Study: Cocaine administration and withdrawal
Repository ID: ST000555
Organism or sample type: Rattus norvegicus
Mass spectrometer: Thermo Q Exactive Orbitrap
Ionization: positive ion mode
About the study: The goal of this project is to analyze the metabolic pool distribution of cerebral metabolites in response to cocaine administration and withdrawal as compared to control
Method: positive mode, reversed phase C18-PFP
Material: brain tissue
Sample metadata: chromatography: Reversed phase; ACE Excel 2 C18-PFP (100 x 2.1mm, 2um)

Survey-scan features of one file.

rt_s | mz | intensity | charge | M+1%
222 | 399.0 | 4.3e4 | - | -
222 | 866.3 | 4.0e4 | - | -
222 | 867.3 | 3.9e4 | 1 | 40
222 | 289.9 | 3.8e4 | - | -
222 | 548.8 | 3.4e4 | - | -
222 | 364.3 | 3.3e4 | - | -
222 | 408.1 | 3.2e4 | - | -
222 | 373.1 | 3.0e4 | - | -
222 | 319.0 | 2.9e4 | - | -
222 | 407.1 | 6.3e4 | - | -
222 | 360.2 | 5.7e4 | - | -
222 | 921.6 | 3.4e4 | 1 | 67
222 | 242.1 | 3.0e4 | - | -
222 | 414.8 | 8.0e4 | - | -
222 | 361.2 | 6.2e4 | - | -
222 | 955.0 | 6.2e4 | - | -
222 | 345.2 | 5.2e4 | - | -
222 | 346.3 | 3.6e4 | - | -
222 | 828.4 | 3.6e4 | 1 | 71
222 | 918.2 | 3.5e4 | - | -
222 | 311.8 | 3.1e4 | - | -
223 | 378.0 | 9.3e4 | 1 | 39
223 | 377.0 | 8.4e4 | - | -
223 | 562.4 | 5.8e4 | 1 | 50
223 | 406.2 | 4.2e4 | - | -
223 | 425.8 | 3.9e4 | - | -
223 | 276.2 | 3.9e4 | - | -
223 | 724.8 | 3.5e4 | 1 | 44
223 | 925.8 | 2.9e4 | - | -
223 | 954.5 | 4.1e4 | - | -
223 | 923.5 | 3.1e4 | - | -
224 | 179.5 | 1.1e5 | - | -
224 | 185.2 | 1.0e5 | - | -
224 | 915.8 | 5.3e4 | - | -
224 | 103.2 | 4.6e4 | - | -
224 | 376.1 | 4.5e4 | - | -
224 | 924.4 | 3.3e4 | - | -
224 | 250.1 | 2.9e4 | - | -
224 | 934.8 | 4.1e4 | - | -
224 | 375.2 | 3.7e4 | - | -
224 | 954.0 | 3.0e4 | - | -
224 | 749.6 | 3.0e4 | - | -
225 | 882.3 | 6.3e4 | - | -
225 | 881.6 | 6.1e4 | - | -
225 | 438.2 | 4.3e4 | - | -
225 | 910.9 | 4.3e4 | - | -
225 | 867.6 | 3.3e4 | - | -
225 | 904.3 | 6.3e4 | 1 | 84
225 | 584.5 | 6.1e4 | 1 | 36
225 | 964.5 | 3.6e4 | 1 | 63
225 | 504.4 | 3.3e4 | - | -
225 | 933.7 | 3.1e4 | - | -
225 | 977.6 | 2.9e4 | 1 | 94
226 | 446.0 | 8.9e4 | - | -
226 | 436.8 | 8.6e4 | - | -
226 | 194.2 | 7.1e4 | - | -
226 | 903.6 | 5.4e4 | - | -
226 | 934.3 | 5.2e4 | - | -
226 | 903.1 | 4.5e4 | - | -
226 | 188.1 | 4.2e4 | - | -
226 | 447.8 | 3.9e4 | - | -
226 | 936.6 | 3.6e4 | - | -
226 | 606.3 | 3.2e4 | - | -
226 | 824.1 | 3.1e4 | - | -
226 | 895.2 | 2.9e4 | - | -
226 | 890.0 | 1.2e5 | 1 | 51
226 | 900.8 | 7.9e4 | 1 | 79
226 | 912.8 | 7.0e4 | - | -
226 | 951.5 | 5.1e4 | - | -
226 | 909.9 | 3.9e4 | - | -
226 | 915.2 | 3.8e4 | - | -
226 | 957.7 | 3.5e4 | - | -
226 | 928.3 | 3.4e4 | 1 | 89
226 | 948.2 | 3.3e4 | 1 | 69
226 | 879.8 | 3.1e4 | - | -
226 | 889.5 | 1.0e5 | 1 | 36
226 | 889.1 | 8.7e4 | - | -
226 | 887.3 | 6.7e4 | - | -
226 | 888.4 | 6.6e4 | - | -
226 | 892.5 | 6.1e4 | - | -
226 | 911.9 | 4.5e4 | - | -
226 | 957.1 | 4.3e4 | 1 | 52
226 | 848.3 | 3.5e4 | - | -
226 | 973.2 | 3.2e4 | - | -
226 | 953.5 | 3.1e4 | - | -
227 | 894.0 | 1.2e5 | - | -
227 | 902.3 | 7.4e4 | - | -
227 | 893.0 | 5.9e4 | - | -
227 | 934.9 | 4.1e4 | 1 | 85
227 | 925.2 | 3.4e4 | - | -
227 | 906.7 | 3.2e4 | 1 | 88
227 | 340.4 | 8.5e4 | - | -
227 | 193.2 | 6.0e4 | - | -
227 | 846.3 | 5.5e4 | 1 | 63
227 | 930.5 | 4.0e4 | - | -
227 | 879.2 | 4.0e4 | - | -
227 | 755.9 | 3.4e4 | - | -
227 | 843.1 | 3.2e4 | - | -
228 | 165.1 | 7.5e4 | - | -
228 | 230.1 | 4.7e4 | - | -
228 | 211.1 | 4.0e4 | - | -
228 | 908.8 | 3.5e4 | - | -
228 | 526.4 | 3.2e4 | - | -
228 | 862.5 | 3.1e4 | - | -
228 | 756.3 | 2.9e4 | - | -
228 | 872.5 | 5.3e4 | - | -
228 | 873.6 | 5.3e4 | 1 | 83
228 | 228.1 | 5.0e4 | - | -
228 | 998.5 | 4.8e4 | - | -
228 | 864.5 | 4.5e4 | 1 | 62
228 | 233.2 | 2.9e4 | - | -
229 | 458.8 | 9.7e4 | - | -
229 | 874.4 | 8.3e4 | 1 | 59
229 | 858.8 | 6.0e4 | 1 | 70
229 | 871.6 | 4.9e4 | - | -
229 | 460.2 | 4.5e4 | - | -
229 | 914.2 | 3.7e4 | - | -
229 | 94.3 | 3.2e4 | - | -
229 | 455.5 | 3.1e4 | 1 | 36
229 | 317.2 | 7.1e4 | - | -
229 | 351.0 | 5.4e4 | - | -
229 | 450.3 | 4.1e4 | - | -
229 | 316.2 | 3.3e4 | - | -
229 | 946.7 | 3.1e4 | - | -
229 | 607.0 | 3.0e4 | 1 | 41
229 | 333.2 | 7.1e4 | - | -
229 | 952.8 | 5.2e4 | - | -
229 | 206.1 | 5.1e4 | - | -
229 | 189.1 | 3.8e4 | - | -
230 | 779.7 | 8.1e4 | - | -
230 | 714.8 | 4.3e4 | 1 | 44
230 | 157.2 | 4.3e4 | - | -
230 | 717.3 | 3.1e4 | - | -
230 | 933.2 | 2.9e4 | - | -
230 | 660.3 | 2.8e4 | - | -
230 | 966.5 | 3.8e4 | - | -
230 | 714.1 | 3.7e4 | - | -
230 | 467.0 | 3.0e4 | - | -
230 | 927.2 | 2.8e4 | - | -
230 | 496.0 | 2.8e4 | - | -
231 | 334.2 | 8.2e4 | - | -
231 | 352.1 | 6.2e4 | - | -
231 | 716.5 | 4.2e4 | - | -
231 | 850.9 | 3.8e4 | - | -
231 | 413.2 | 3.5e4 | - | -
231 | 411.2 | 3.5e4 | - | -
231 | 405.1 | 3.4e4 | - | -
231 | 626.0 | 9.4e4 | - | -
231 | 619.9 | 9.0e4 | - | -
231 | 628.3 | 8.5e4 | 1 | 53
231 | 620.8 | 8.0e4 | 1 | 41
231 | 402.2 | 7.6e4 | - | -
231 | 627.1 | 6.8e4 | - | -
231 | 482.2 | 6.2e4 | - | -
231 | 403.2 | 4.8e4 | - | -
231 | 920.6 | 4.6e4 | - | -
231 | 657.1 | 4.3e4 | 1 | 47
231 | 410.2 | 4.1e4 | - | -
231 | 656.1 | 4.0e4 | - | -
231 | 412.2 | 3.8e4 | - | -
231 | 390.9 | 3.6e4 | - | -
231 | 496.4 | 3.3e4 | - | -
231 | 799.7 | 3.1e4 | - | -
231 | 632.2 | 3.0e4 | - | -
231 | 324.2 | 1.2e5 | - | -
231 | 480.9 | 1.2e5 | - | -
231 | 401.1 | 1.1e5 | - | -
231 | 197.1 | 8.6e4 | - | -
231 | 325.3 | 6.4e4 | - | -
231 | 404.1 | 6.3e4 | - | -
231 | 491.9 | 6.2e4 | - | -
231 | 921.8 | 5.7e4 | - | -
231 | 496.9 | 4.7e4 | - | -
231 | 624.1 | 4.0e4 | - | -
231 | 497.8 | 4.0e4 | - | -
231 | 651.7 | 3.5e4 | 1 | 63
231 | 672.3 | 3.4e4 | 1 | 65
231 | 925.3 | 3.4e4 | 1 | 69
231 | 781.7 | 3.2e4 | 1 | 63
231 | 387.2 | 3.1e4 | - | -
231 | 414.2 | 3.1e4 | - | -
231 | 601.0 | 3.1e4 | - | -
231 | 777.0 | 3.0e4 | - | -
231 | 386.2 | 3.0e4 | - | -
231 | 473.0 | 3.0e4 | - | -
232 | 472.2 | 5.9e4 | - | -
232 | 406.2 | 3.4e4 | - | -
232 | 650.6 | 4.5e4 | - | -
232 | 222.1 | 3.4e4 | - | -
232 | 190.2 | 3.0e4 | - | -
233 | 173.1 | 7.7e4 | - | -
233 | 146.3 | 5.5e4 | - | -
233 | 170.2 | 3.7e4 | - | -
233 | 929.3 | 3.5e4 | - | -
233 | 923.1 | 3.2e4 | 1 | 68
233 | 164.1 | 7.1e4 | - | -
233 | 335.2 | 4.0e4 | - | -
233 | 148.1 | 3.1e4 | - | -
233 | 832.8 | 6.1e4 | 1 | 49
233 | 854.2 | 4.3e4 | - | -
